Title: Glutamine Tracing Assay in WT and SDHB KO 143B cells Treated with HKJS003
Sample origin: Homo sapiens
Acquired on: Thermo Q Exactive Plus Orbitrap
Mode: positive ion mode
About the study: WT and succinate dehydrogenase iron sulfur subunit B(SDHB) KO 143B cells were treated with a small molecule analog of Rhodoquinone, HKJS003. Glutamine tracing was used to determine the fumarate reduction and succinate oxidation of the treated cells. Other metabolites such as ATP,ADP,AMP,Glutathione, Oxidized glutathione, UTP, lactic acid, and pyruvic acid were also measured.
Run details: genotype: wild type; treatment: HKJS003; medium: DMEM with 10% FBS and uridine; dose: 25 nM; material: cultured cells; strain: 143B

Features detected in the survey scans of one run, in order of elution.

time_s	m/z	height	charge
376	198.017	4.9e4	-
376	134.081	4.0e4	-
376	301.142	3.7e4	-
376	424.363	3.5e4	-
376	240.142	3.4e4	-
377	132.056	7.0e4	-
377	192.125	6.1e4	-
377	74.101	5.1e4	-
377	131.156	5.0e4	-
377	191.130	4.4e4	-
377	74.102	4.3e4	-
377	168.123	4.3e4	-
377	264.125	2.7e4	-
377	432.280	2.7e4	-
377	194.154	2.5e4	-
379	187.108	2.4e5	1
379	120.973	5.2e4	-
379	124.044	4.5e4	-
379	367.144	4.5e4	-
379	166.098	4.2e4	-
379	226.012	3.9e4	-
379	238.012	3.5e4	-
379	117.067	3.5e4	-
379	162.113	3.2e4	-
379	200.128	2.6e4	-
379	127.123	2.4e4	-
380	204.135	2.3e5	-
380	141.051	6.7e4	-
380	560.471	6.4e4	-
380	130.164	6.2e4	-
380	188.105	5.8e4	-
380	194.068	4.8e4	-
380	178.159	2.8e4	-
380	192.062	2.4e4	-
382	194.048	1.1e5	-
382	193.122	7.0e4	-
382	220.041	6.6e4	-
382	130.155	5.0e4	-
382	280.163	4.6e4	-
382	232.170	3.9e4	-
382	150.128	3.6e4	-
382	134.118	3.6e4	-
382	202.108	2.9e4	-
382	200.201	2.6e4	-
383	288.228	8.7e4	-
383	204.087	8.4e4	-
383	216.049	4.1e4	-
383	178.036	3.8e4	-
383	230.175	3.0e4	-
383	220.926	2.8e4	-
383	237.196	2.6e4	-
385	148.097	3.1e5	-
385	221.075	1.4e5	-
385	174.039	7.9e4	-
385	267.158	5.7e4	-
385	229.118	5.0e4	-
385	143.118	4.6e4	-
385	341.182	4.6e4	-
385	215.158	4.5e4	-
385	267.059	4.0e4	-
385	337.144	2.9e4	-
385	244.191	2.8e4	-
386	133.099	3.0e5	-
386	127.050	1.8e5	-
386	225.132	1.8e5	-
386	74.095	1.1e5	-
386	319.109	6.9e4	-
386	206.191	6.2e4	-
386	286.238	6.0e4	-
386	236.165	4.4e4	-
386	175.023	4.3e4	-
386	250.180	3.4e4	-
386	74.103	2.7e4	-
388	245.076	2.1e5	-
388	202.043	1.6e5	-
388	258.072	8.7e4	-
388	257.074	7.4e4	-
388	118.098	5.9e4	-
388	183.149	5.7e4	-
388	194.103	5.5e4	-
388	168.102	3.8e4	-
388	436.343	3.3e4	-
389	118.082	2.5e5	-
389	136.087	9.8e4	-
389	118.100	7.5e4	-
389	227.114	7.3e4	-
389	196.064	6.1e4	-
389	198.124	5.7e4	-
389	314.065	5.4e4	-
389	158.165	5.2e4	-
389	198.975	5.0e4	-
389	356.218	4.7e4	-
389	261.145	4.6e4	-
389	164.930	3.8e4	-
389	274.046	3.2e4	-
389	788.615	3.1e4	-
390	288.203	3.2e5	1
390	222.109	2.4e5	-
390	298.161	1.9e5	-
390	320.143	1.5e5	-
390	374.214	1.1e5	-
390	746.606	8.9e4	1
390	418.178	8.1e4	-
390	257.057	6.6e4	-
390	396.196	6.5e4	-
390	373.138	6.5e4	-
390	263.135	6.3e4	-
390	341.104	5.7e4	-
390	199.133	5.0e4	-
390	186.076	4.9e4	-
390	126.055	4.7e4	-
390	314.139	4.5e4	-
390	178.024	4.5e4	-
390	224.107	3.9e4	-
390	184.074	3.7e4	-
390	161.096	3.5e4	-
390	176.092	3.4e4	-
390	263.082	3.4e4	-
390	215.139	2.7e4	-
392	159.113	3.8e5	1
392	129.103	3.0e5	-
392	152.057	1.7e5	-
392	301.111	1.6e5	-
392	140.068	1.3e5	-
392	217.118	1.1e5	-
392	222.116	9.8e4	-
392	257.124	9.3e4	-
392	313.067	8.8e4	-
392	163.047	8.3e4	-
392	291.085	7.7e4	-
392	256.059	7.5e4	-
392	270.145	6.5e4	-
392	238.086	6.3e4	-
392	193.095	5.9e4	-
392	203.077	5.9e4	-
392	260.053	5.9e4	-
392	313.176	5.5e4	-
392	220.133	4.9e4	-
392	149.096	4.7e4	-
392	166.072	4.4e4	-
392	383.218	4.4e4	-
392	310.176	2.9e4	-
393	194.085	1.6e5	-
393	105.045	1.0e5	-
393	140.986	9.3e4	-
393	72.080	9.1e4	-
393	163.076	4.8e4	-
393	101.060	4.4e4	-
393	141.066	4.2e4	-
393	222.135	3.7e4	-
393	365.207	3.1e4	-
395	158.118	1.5e5	-
395	475.321	4.9e4	-
395	160.133	4.6e4	-
395	178.159	3.7e4	-
395	142.098	3.5e4	-
395	133.102	3.1e4	-
395	102.067	3.1e4	-
396	255.196	5.0e4	-
396	97.040	3.9e4	-
396	251.201	3.7e4	-
398	119.075	3.0e5	-
398	284.099	2.4e5	-
398	113.060	5.2e4	-
399	322.055	2.9e5	-
399	152.057	2.8e5	-
399	209.154	6.7e4	-
399	203.223	6.6e4	-
401	71.063	4.1e5	-
401	141.114	1.5e5	-
401	74.099	9.4e4	-
401	154.098	6.7e4	-
401	136.064	4.9e4	-
401	220.170	4.9e4	-
401	198.017	4.6e4	-
401	167.016	3.3e4	-
402	166.049	1.5e5	-
402	145.134	7.2e4	-
402	760.221	6.9e4	-
402	144.175	6.1e4	-
402	139.988	5.4e4	-
403	154.087	1.8e5	-
403	161.032	5.9e4	-
405	156.102	3.1e5	-
405	116.084	2.7e5	-
405	122.078	1.6e5	-
405	116.056	1.2e5	-
405	116.054	1.2e5	-
405	155.129	1.0e5	-
405	160.107	8.0e4	-
405	231.134	7.8e4	-
405	108.081	6.6e4	-
405	213.094	6.3e4	-
405	178.119	5.3e4	-
406	160.035	4.0e5	-
406	124.089	2.3e5	-
406	144.066	2.1e5	-
406	151.035	1.2e5	-
406	161.104	1.1e5	-
406	213.149	8.6e4	-
406	100.051	8.4e4	-
406	91.095	8.2e4	-
406	126.103	8.1e4	-
406	332.175	7.2e4	-
406	182.092	6.8e4	-
408	138.053	4.1e5	-
408	129.139	2.5e5	-
408	165.052	2.4e5	-
408	143.069	1.9e5	-
408	109.076	1.7e5	-
408	137.060	1.2e5	-
408	98.061	1.2e5	-
408	269.211	1.1e5	-
408	126.092	1.0e5	-
408	139.087	8.4e4	-
408	171.138	7.7e4	-
408	220.037	7.7e4	-
408	184.133	6.5e4	-
409	163.111	4.1e5	-
409	94.046	1.1e5	-
409	363.090	9.7e4	-
409	192.074	8.8e4	-
409	146.154	8.4e4	-
409	85.077	7.3e4	-
411	158.092	4.5e5	-
411	211.105	3.8e5	-
411	73.076	2.2e5	-
411	112.113	1.5e5	-
411	121.096	1.4e5	-
411	160.097	1.0e5	-
411	75.058	1.0e5	-
411	191.130	1.0e5	-
411	109.102	8.8e4	-
411	150.091	8.5e4	-
411	227.079	8.1e4	-
411	112.051	7.5e4	-
411	445.165	6.8e4	-
411	333.172	5.4e4	-
411	89.060	5.1e4	-
412	225.173	3.2e5	-
412	204.063	2.6e5	-
412	116.062	2.5e5	-
412	122.096	1.5e5	-
412	223.108	1.5e5	-
412	116.086	1.2e5	-
412	122.075	1.1e5	-
412	99.092	1.1e5	-
412	116.088	1.0e5	-
412	164.071	9.0e4	-
412	103.055	6.4e4	-
412	101.116	5.8e4	-
412	360.141	5.1e4	-
412	160.076	5.0e4	-
413	95.050	3.5e5	-
413	183.079	2.5e5	-
413	327.159	1.6e5	-
413	437.133	1.1e5	-
413	206.081	9.9e4	-
413	89.072	9.8e4	-
413	132.081	7.7e4	-
413	267.072	6.0e4	-
413	570.458	5.5e4	-
413	333.300	5.4e4	-
413	230.175	4.7e4	-
415	241.155	4.5e5	-
415	242.019	1.9e5	-
415	429.101	1.7e5	-
415	88.113	1.3e5	-
415	119.084	1.2e5	-
415	163.054	1.0e5	-
415	286.104	9.7e4	-
415	155.118	7.2e4	-
415	186.124	7.1e4	-
415	368.425	6.9e4	-
415	121.102	6.8e4	-
415	154.123	6.5e4	-
415	760.585	6.1e4	-
415	307.065	5.1e4	-
415	163.075	4.1e4	-
415	167.082	3.6e4	-
416	260.197	1.1e5	-
416	74.100	1.1e5	-
416	252.049	1.0e5	-
416	115.051	6.2e4	-
416	132.056	5.9e4	-
416	154.098	5.6e4	-
416	208.133	5.0e4	-
416	214.099	4.3e4	-
416	322.188	4.1e4	-
416	252.095	3.2e4	-
418	166.065	8.1e4	-
418	130.123	6.8e4	-
418	128.082	5.9e4	-
418	206.191	5.8e4	-
418	407.106	5.0e4	-
418	72.045	3.8e4	-
418	127.123	3.8e4	-
419	128.954	4.5e5	-
419	169.134	6.5e4	-
419	82.066	6.3e4	-
419	230.114	5.7e4	-
419	82.014	4.6e4	-
419	232.170	3.3e4	-
419	154.134	3.0e4	-
421	122.081	4.0e5	-
421	248.027	1.9e5	-
421	158.986	1.3e5	-
421	118.090	6.7e4	-
421	264.001	5.9e4	-
421	285.070	5.8e4	-
421	284.036	5.4e4	-
421	475.321	3.6e4	-
421	611.185	3.4e4	-
422	110.060	1.6e5	-
422	130.164	6.6e4	-
422	614.484	4.1e4	-
422	159.100	4.0e4	-
424	229.155	2.9e5	-
424	343.234	8.3e4	-
424	97.992	7.9e4	-
424	118.082	6.4e4	-
424	145.097	5.5e4	-
424	405.200	5.1e4	-
424	172.035	4.8e4	-
424	78.956	4.7e4	-
424	220.925	4.2e4	-
424	531.408	4.0e4	-
424	536.374	3.6e4	-
424	417.377	3.3e4	-
424	161.096	2.5e4	-
425	156.991	2.8e5	-
425	139.018	2.5e5	-
425	144.928	2.1e5	-
425	124.041	1.2e5	-
425	122.007	9.3e4	-
425	141.051	8.2e4	-
425	130.154	6.6e4	-
425	344.134	6.2e4	-
425	212.033	5.0e4	-
425	154.990	4.9e4	-
425	120.973	4.5e4	-
425	180.045	4.2e4	-
425	142.098	3.9e4	-
425	168.946	3.8e4	-
425	149.096	3.2e4	-
425	687.202	3.0e4	-
425	205.086	2.7e4	-
426	146.093	6.9e4	-
426	186.944	6.8e4	-
426	371.113	3.8e4	-
428	162.104	1.1e5	-
428	203.223	7.0e4	-
428	162.102	5.4e4	-
428	280.163	4.0e4	-
428	337.144	3.6e4	-
428	200.128	3.2e4	-
429	157.989	2.2e5	-
429	199.015	1.3e5	-
429	181.009	9.1e4	-
429	89.108	6.6e4	-
429	137.065	5.3e4	-
429	393.206	4.6e4	-
429	361.198	3.9e4	-
429	164.930	3.9e4	-
431	151.035	1.1e5	-
431	166.123	4.2e4	-
431	163.123	4.1e4	-
431	291.146	3.3e4	-
431	165.102	3.2e4	-
432	203.053	4.0e5	-
432	125.038	1.5e5	-
432	178.109	1.5e5	-
432	179.106	1.3e5	-
432	165.051	9.9e4	-
432	255.135	7.7e4	-
432	177.051	6.9e4	-
432	256.119	5.5e4	-
432	168.978	5.4e4	-
432	708.512	4.6e4	-
432	256.157	4.3e4	-
432	115.070	3.9e4	-
432	277.117	3.8e4	-
432	150.128	3.6e4	-
432	216.160	3.2e4	-
432	106.066	2.8e4	-
434	213.123	1.2e5	-
434	251.140	1.2e5	-
434	163.110	1.1e5	-
434	174.089	6.4e4	-
434	610.185	5.9e4	-
434	118.082	5.8e4	-
434	87.045	5.5e4	-
434	132.166	5.2e4	-
434	255.196	4.8e4	-
434	560.471	4.8e4	-
434	243.109	4.5e4	-
434	339.264	4.3e4	-
434	148.087	3.0e4	-
435	274.187	3.0e5	1
435	197.090	2.5e5	-
